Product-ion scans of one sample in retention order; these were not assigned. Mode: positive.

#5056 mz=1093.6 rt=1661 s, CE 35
527.5 : 12; 761.5 : 10; 832.1 : 11; 851.4 : 21; 878.2 : 24; 880.2 : 13; 893.0 : 12; 917.3 : 65; 961.4 : 20; 968.9 : 37; 969.9 : 12; 971.3 : 100; 985.1 : 24; 1011.1 : 26; 1029.7 : 9; 1058.6 : 15; 1063.5 : 37; 1067.7 : 30

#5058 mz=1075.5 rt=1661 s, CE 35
590.6 : 100; 881.1 : 21; 912.8 : 13; 957.4 : 38

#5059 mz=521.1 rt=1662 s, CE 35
345.1 : 100; 359.1 : 8

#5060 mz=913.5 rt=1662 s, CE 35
365.3 : 19; 376.4 : 29; 445.3 : 8; 473.2 : 20; 593.2 : 5; 619.4 : 3; 622.8 : 12; 664.4 : 33; 665.1 : 13; 717.1 : 7; 765.3 : 21; 811.1 : 15; 845.0 : 15; 848.1 : 89; 853.1 : 89; 863.3 : 100; 892.6 : 34; 893.9 : 13

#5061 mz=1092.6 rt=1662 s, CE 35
693.6 : 6; 712.4 : 9; 814.6 : 27; 838.8 : 9; 871.4 : 4; 872.8 : 5; 877.5 : 100; 928.6 : 8; 945.4 : 11; 1016.9 : 21; 1041.5 : 10; 1060.7 : 36; 1062.6 : 13; 1068.3 : 27; 1071.2 : 15; 1074.2 : 4

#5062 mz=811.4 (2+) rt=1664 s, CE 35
666.3 : 15; 667.0 : 3; 680.2 : 44; 681.0 : 13; 722.7 : 12; 723.5 : 3; 728.1 : 5; 736.9 : 100; 788.5 : 21; 793.4 : 6; 794.0 : 4; 1065.4 : 4; 1066.5 : 5; 1164.5 : 6; 1165.5 : 15; 1166.5 : 5; 1222.5 : 5; 1223.5 : 3

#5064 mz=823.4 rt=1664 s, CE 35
359.6 : 33; 449.3 : 16; 486.5 : 25; 494.8 : 31; 604.1 : 15; 607.3 : 19; 642.8 : 18; 647.6 : 35; 666.0 : 20; 686.1 : 49; 716.5 : 24; 777.2 : 34; 781.3 : 27; 786.5 : 32; 790.2 : 45; 795.6 : 25; 805.2 : 100; 805.8 : 56

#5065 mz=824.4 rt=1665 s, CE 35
554.2 : 28; 633.4 : 29; 666.7 : 37; 670.6 : 59; 691.9 : 20; 704.3 : 34; 755.5 : 96; 780.2 : 24; 781.4 : 19; 784.5 : 25; 787.6 : 71; 791.3 : 89; 792.6 : 23; 797.8 : 56; 799.3 : 42; 806.1 : 100; 810.2 : 19; 813.2 : 51

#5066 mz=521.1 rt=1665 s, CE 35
345.1 : 100; 359.2 : 14

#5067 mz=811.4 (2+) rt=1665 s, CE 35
308.3 : 5; 666.1 : 8; 666.8 : 8; 680.2 : 47; 680.9 : 12; 723.0 : 16; 728.0 : 6; 736.8 : 100; 737.5 : 28; 788.5 : 25; 793.3 : 4; 794.0 : 9; 1065.3 : 5; 1066.5 : 9; 1164.7 : 10; 1165.6 : 17; 1166.5 : 7; 1222.6 : 9

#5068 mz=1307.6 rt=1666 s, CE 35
742.4 : 17; 983.6 : 19; 1278.7 : 100

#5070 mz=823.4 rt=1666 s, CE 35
389.5 : 38; 405.1 : 24; 413.4 : 24; 423.2 : 39; 451.0 : 19; 469.2 : 44; 603.3 : 32; 660.8 : 23; 701.6 : 35; 703.0 : 26; 729.1 : 22; 730.2 : 24; 746.9 : 53; 776.9 : 76; 794.0 : 26; 795.4 : 100; 798.4 : 66; 805.2 : 95

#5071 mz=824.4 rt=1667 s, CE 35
344.9 : 26; 535.0 : 43; 556.0 : 26; 661.9 : 87; 687.9 : 31; 710.4 : 30; 748.2 : 95; 759.5 : 45; 774.7 : 36; 775.9 : 65; 777.2 : 100; 777.8 : 26; 783.0 : 75; 790.0 : 26; 792.3 : 92; 805.9 : 27; 806.5 : 29; 807.8 : 78

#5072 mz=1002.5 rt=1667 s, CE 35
309.4 : 23; 357.4 : 19; 405.3 : 21; 411.5 : 32; 413.5 : 10; 423.3 : 42; 433.4 : 13; 441.2 : 15; 469.3 : 100; 517.1 : 12; 544.9 : 25; 667.5 : 19; 674.2 : 15; 701.0 : 64; 724.1 : 36; 746.6 : 13; 776.7 : 21; 966.4 : 62

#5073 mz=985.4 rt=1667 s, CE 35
483.3 : 39; 509.2 : 54; 543.2 : 69; 556.1 : 38; 607.5 : 34; 763.4 : 100; 823.3 : 38; 839.5 : 47; 903.6 : 21; 910.3 : 29; 952.7 : 40; 967.4 : 36; 970.9 : 82

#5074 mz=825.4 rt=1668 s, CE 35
267.9 : 7; 309.3 : 20; 486.5 : 16; 631.0 : 15; 648.0 : 11; 662.7 : 12; 685.3 : 15; 706.2 : 10; 749.5 : 10; 750.9 : 11; 777.1 : 100; 778.0 : 18; 778.9 : 10; 781.5 : 11; 794.8 : 68; 797.3 : 14; 810.4 : 50; 814.2 : 49

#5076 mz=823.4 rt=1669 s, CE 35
379.2 : 12; 451.5 : 12; 487.2 : 38; 545.6 : 37; 583.2 : 12; 685.8 : 23; 701.1 : 34; 703.5 : 15; 729.1 : 51; 747.1 : 85; 757.8 : 27; 759.2 : 18; 769.0 : 29; 776.8 : 100; 778.8 : 24; 791.2 : 21; 804.8 : 51; 805.5 : 20

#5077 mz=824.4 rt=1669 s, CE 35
451.5 : 27; 554.4 : 53; 613.8 : 32; 670.1 : 33; 730.0 : 26; 732.7 : 100; 746.7 : 26; 747.9 : 34; 761.6 : 38; 777.9 : 57; 790.5 : 37; 793.5 : 100; 795.2 : 28; 795.8 : 53; 798.7 : 30; 802.6 : 28; 806.2 : 55; 808.4 : 64

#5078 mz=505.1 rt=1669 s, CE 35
329.0 : 100

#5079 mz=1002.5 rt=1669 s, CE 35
303.2 : 28; 395.2 : 11; 405.2 : 38; 413.3 : 10; 423.2 : 15; 424.3 : 32; 428.5 : 33; 451.5 : 47; 469.0 : 30; 683.1 : 100; 701.4 : 48; 729.2 : 32; 731.4 : 44; 741.1 : 90; 747.0 : 86; 776.6 : 45; 804.8 : 30; 888.6 : 79

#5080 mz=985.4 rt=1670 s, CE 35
445.4 : 49; 453.0 : 100; 952.3 : 41; 970.0 : 73; 973.9 : 38

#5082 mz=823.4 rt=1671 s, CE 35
405.4 : 20; 423.4 : 17; 451.3 : 47; 469.1 : 25; 487.1 : 32; 548.3 : 48; 553.3 : 23; 598.9 : 19; 629.2 : 20; 643.1 : 16; 674.4 : 23; 703.2 : 53; 747.1 : 67; 757.7 : 32; 777.0 : 100; 795.2 : 47; 804.8 : 33; 808.7 : 35

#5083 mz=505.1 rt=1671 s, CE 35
329.1 : 100

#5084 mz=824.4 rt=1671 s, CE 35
470.0 : 5; 573.3 : 9; 579.8 : 7; 582.4 : 6; 599.1 : 6; 638.9 : 14; 739.3 : 18; 747.8 : 7; 778.3 : 16; 792.4 : 17; 793.4 : 16; 798.5 : 5; 803.1 : 34; 806.2 : 100; 807.3 : 33; 809.3 : 31; 810.8 : 12; 812.7 : 38

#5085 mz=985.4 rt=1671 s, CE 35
419.2 : 58; 540.2 : 28; 558.0 : 18; 567.5 : 10; 572.5 : 8; 760.2 : 59; 782.5 : 4; 823.3 : 4; 900.5 : 17; 911.6 : 31; 969.3 : 100

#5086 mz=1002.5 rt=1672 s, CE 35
377.5 : 34; 379.4 : 9; 405.2 : 13; 411.3 : 31; 422.7 : 21; 440.8 : 10; 451.6 : 82; 469.1 : 75; 545.2 : 6; 683.1 : 24; 701.1 : 100; 711.5 : 26; 729.4 : 23; 777.0 : 73; 840.4 : 16

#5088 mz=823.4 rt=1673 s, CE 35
347.1 : 28; 451.5 : 60; 468.6 : 31; 566.5 : 53; 642.2 : 33; 647.3 : 64; 660.6 : 28; 701.1 : 66; 711.2 : 31; 729.3 : 77; 747.2 : 100; 761.4 : 41; 777.3 : 85; 779.1 : 43; 804.8 : 46; 805.7 : 34; 807.8 : 75; 808.9 : 89

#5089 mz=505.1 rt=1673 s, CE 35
329.1 : 100

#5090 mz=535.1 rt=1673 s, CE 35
359.1 : 100

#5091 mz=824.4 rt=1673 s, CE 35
500.2 : 16; 548.4 : 44; 553.7 : 19; 575.4 : 45; 643.3 : 23; 666.5 : 19; 696.4 : 16; 701.4 : 18; 704.4 : 41; 725.2 : 100; 727.2 : 19; 729.3 : 28; 772.0 : 66; 777.2 : 15; 782.4 : 52; 792.9 : 34; 799.7 : 36; 802.1 : 85

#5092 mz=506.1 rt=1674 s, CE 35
329.1 : 38; 330.1 : 100

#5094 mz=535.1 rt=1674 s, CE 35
359.0 : 100

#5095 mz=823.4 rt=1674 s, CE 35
377.3 : 31; 413.3 : 39; 423.5 : 27; 451.2 : 36; 486.9 : 97; 553.3 : 100; 557.3 : 24; 599.0 : 23; 643.2 : 33; 650.4 : 28; 695.0 : 52; 700.9 : 28; 729.0 : 25; 740.2 : 21; 747.3 : 40; 787.0 : 34; 803.1 : 20; 804.2 : 36

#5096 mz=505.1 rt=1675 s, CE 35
329.1 : 100

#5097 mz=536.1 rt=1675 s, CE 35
359.0 : 65; 360.1 : 100

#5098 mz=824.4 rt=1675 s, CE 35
382.6 : 10; 390.4 : 14; 423.3 : 19; 553.7 : 22; 618.1 : 11; 648.1 : 11; 658.2 : 11; 704.2 : 16; 723.1 : 44; 730.4 : 26; 747.8 : 11; 748.6 : 19; 778.2 : 12; 788.0 : 10; 791.2 : 18; 800.5 : 61; 802.3 : 100; 806.2 : 24

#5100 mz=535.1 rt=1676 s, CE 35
359.1 : 100

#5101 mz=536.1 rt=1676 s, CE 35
359.1 : 100; 360.1 : 100

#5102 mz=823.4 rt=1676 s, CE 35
404.9 : 22; 423.6 : 19; 440.3 : 35; 469.1 : 20; 486.8 : 79; 615.8 : 62; 647.5 : 33; 660.0 : 29; 725.5 : 24; 729.1 : 21; 731.4 : 21; 747.2 : 100; 777.0 : 50; 780.9 : 65; 787.6 : 23; 793.4 : 50; 805.4 : 86; 807.2 : 28

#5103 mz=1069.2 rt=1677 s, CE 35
847.6 : 19; 950.7 : 19; 993.8 : 67; 997.7 : 42; 1049.3 : 100

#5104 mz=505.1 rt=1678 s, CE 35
329.1 : 100

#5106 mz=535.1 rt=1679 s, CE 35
359.1 : 100

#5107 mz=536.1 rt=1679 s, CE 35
359.1 : 70; 360.1 : 100

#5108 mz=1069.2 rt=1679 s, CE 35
443.4 : 100; 844.9 : 26; 939.3 : 83

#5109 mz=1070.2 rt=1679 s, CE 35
874.5 : 100; 907.5 : 65

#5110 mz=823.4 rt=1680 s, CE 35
295.0 : 24; 386.2 : 26; 413.5 : 27; 441.5 : 44; 588.1 : 32; 604.4 : 43; 643.2 : 59; 661.1 : 47; 685.6 : 25; 686.3 : 21; 702.9 : 100; 726.9 : 85; 729.1 : 50; 741.0 : 22; 742.0 : 21; 745.2 : 24; 776.9 : 89; 805.2 : 63

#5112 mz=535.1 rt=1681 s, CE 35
359.1 : 100

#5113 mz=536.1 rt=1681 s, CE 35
359.1 : 97; 360.1 : 100

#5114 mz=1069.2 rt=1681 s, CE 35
510.9 : 30; 679.5 : 41; 860.7 : 51; 900.0 : 100; 906.5 : 60

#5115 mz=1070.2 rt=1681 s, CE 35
379.2 : 100; 637.9 : 64; 783.7 : 96

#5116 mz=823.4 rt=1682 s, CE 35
402.3 : 47; 423.2 : 51; 469.4 : 63; 531.3 : 44; 563.0 : 38; 647.2 : 70; 655.4 : 39; 701.3 : 87; 703.6 : 88; 707.4 : 54; 729.3 : 50; 776.2 : 52; 777.2 : 70; 786.4 : 100; 793.6 : 62; 800.3 : 87; 804.6 : 59; 814.1 : 39

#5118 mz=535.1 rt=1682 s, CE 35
359.1 : 100

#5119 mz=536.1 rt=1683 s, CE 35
359.1 : 80; 360.1 : 100

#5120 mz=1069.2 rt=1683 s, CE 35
822.1 : 16; 855.4 : 100; 887.4 : 44; 1006.4 : 70

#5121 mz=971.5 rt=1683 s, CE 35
684.9 : 15; 807.2 : 22; 833.0 : 15; 836.3 : 22; 845.9 : 19; 846.9 : 19; 871.3 : 13; 878.1 : 17; 879.6 : 15; 907.6 : 52; 910.2 : 25; 913.0 : 15; 917.5 : 26; 932.3 : 100; 950.0 : 14; 951.1 : 29; 956.2 : 21; 958.7 : 25

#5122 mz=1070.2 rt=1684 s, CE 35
495.4 : 17; 593.6 : 65; 636.3 : 29; 792.3 : 14; 934.5 : 23; 1000.4 : 73; 1023.7 : 100; 1041.2 : 46; 1042.4 : 52; 1047.2 : 8; 1050.6 : 27

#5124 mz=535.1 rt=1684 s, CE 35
359.1 : 100

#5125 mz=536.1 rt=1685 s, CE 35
359.1 : 50; 360.1 : 100

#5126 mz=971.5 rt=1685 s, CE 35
765.4 : 34; 781.6 : 28; 795.2 : 88; 836.6 : 35; 850.5 : 53; 867.2 : 53; 893.0 : 38; 903.7 : 38; 910.4 : 37; 912.9 : 40; 918.2 : 41; 927.5 : 30; 932.0 : 43; 935.3 : 43; 952.8 : 72; 953.5 : 32; 955.2 : 100; 957.2 : 29

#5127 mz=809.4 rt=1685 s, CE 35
379.1 : 8; 380.2 : 9; 396.1 : 8; 474.1 : 9; 499.2 : 8; 507.3 : 8; 619.9 : 12; 665.2 : 6; 680.2 : 22; 681.4 : 12; 698.4 : 6; 733.1 : 7; 774.2 : 13; 780.4 : 100; 781.4 : 36; 783.9 : 18; 790.4 : 11; 791.5 : 38

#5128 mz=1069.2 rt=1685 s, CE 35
695.3 : 6; 713.5 : 18; 726.5 : 6; 848.4 : 31; 905.8 : 28; 929.7 : 100; 1050.9 : 23

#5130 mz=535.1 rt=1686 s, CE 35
359.1 : 100

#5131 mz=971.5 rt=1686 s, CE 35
708.1 : 29; 765.2 : 39; 795.5 : 52; 796.8 : 30; 820.5 : 41; 834.3 : 32; 854.1 : 36; 868.9 : 29; 873.5 : 61; 888.0 : 31; 895.1 : 56; 901.4 : 38; 907.7 : 37; 908.6 : 55; 909.4 : 56; 910.1 : 86; 944.5 : 100; 949.7 : 38

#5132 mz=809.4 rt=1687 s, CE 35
243.1 : 14; 396.3 : 37; 463.9 : 15; 638.6 : 17; 664.1 : 17; 680.5 : 82; 681.5 : 16; 682.3 : 29; 697.5 : 23; 731.9 : 12; 735.4 : 45; 764.5 : 17; 773.5 : 19; 780.5 : 100; 781.4 : 28; 790.3 : 27; 791.5 : 74; 795.5 : 16

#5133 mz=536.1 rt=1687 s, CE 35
359.1 : 96; 360.1 : 100

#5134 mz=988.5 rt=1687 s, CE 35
437.3 : 7; 455.6 : 36; 497.5 : 12; 593.5 : 24; 609.6 : 28; 668.7 : 20; 697.4 : 19; 715.5 : 30; 811.7 : 34; 845.1 : 69; 934.3 : 100

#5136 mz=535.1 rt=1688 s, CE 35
359.1 : 100

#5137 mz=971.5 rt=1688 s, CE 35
606.8 : 28; 615.0 : 31; 678.9 : 42; 790.1 : 46; 794.7 : 100; 819.2 : 35; 867.9 : 73; 871.3 : 40; 895.8 : 56; 902.3 : 65; 906.4 : 32; 909.9 : 76; 910.8 : 35; 927.8 : 47; 934.8 : 46; 950.3 : 55; 954.1 : 80; 954.8 : 96

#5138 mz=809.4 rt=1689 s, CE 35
347.6 : 14; 379.3 : 10; 397.1 : 10; 464.3 : 9; 566.6 : 18; 670.4 : 18; 680.3 : 20; 681.2 : 24; 697.5 : 29; 765.2 : 15; 774.7 : 17; 780.5 : 100; 781.4 : 48; 790.4 : 43; 791.2 : 61; 792.3 : 46; 795.6 : 23; 798.1 : 14

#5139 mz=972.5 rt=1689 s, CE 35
353.4 : 15; 435.5 : 17; 529.7 : 40; 545.3 : 17; 612.9 : 100; 630.1 : 21; 674.2 : 19; 870.4 : 17; 928.6 : 11; 957.8 : 68

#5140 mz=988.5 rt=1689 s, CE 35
603.4 : 10; 617.0 : 20; 638.2 : 25; 649.0 : 32; 774.8 : 55; 775.6 : 10; 831.1 : 13; 865.0 : 49; 915.0 : 7; 931.4 : 100; 952.5 : 14

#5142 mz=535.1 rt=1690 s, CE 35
359.1 : 100

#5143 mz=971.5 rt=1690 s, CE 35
767.4 : 21; 791.7 : 25; 794.8 : 29; 823.1 : 22; 852.9 : 33; 854.2 : 22; 860.4 : 74; 865.2 : 18; 869.0 : 32; 884.6 : 27; 892.6 : 21; 899.2 : 30; 907.8 : 100; 909.7 : 42; 910.4 : 22; 915.5 : 28; 953.5 : 19; 956.6 : 24

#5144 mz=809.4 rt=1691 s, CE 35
552.5 : 33; 563.1 : 45; 675.8 : 92; 679.3 : 49; 680.4 : 34; 681.5 : 54; 697.1 : 30; 730.4 : 35; 763.7 : 58; 764.6 : 30; 772.3 : 27; 773.2 : 27; 776.4 : 31; 780.4 : 93; 781.4 : 92; 789.7 : 36; 790.5 : 58; 791.4 : 100
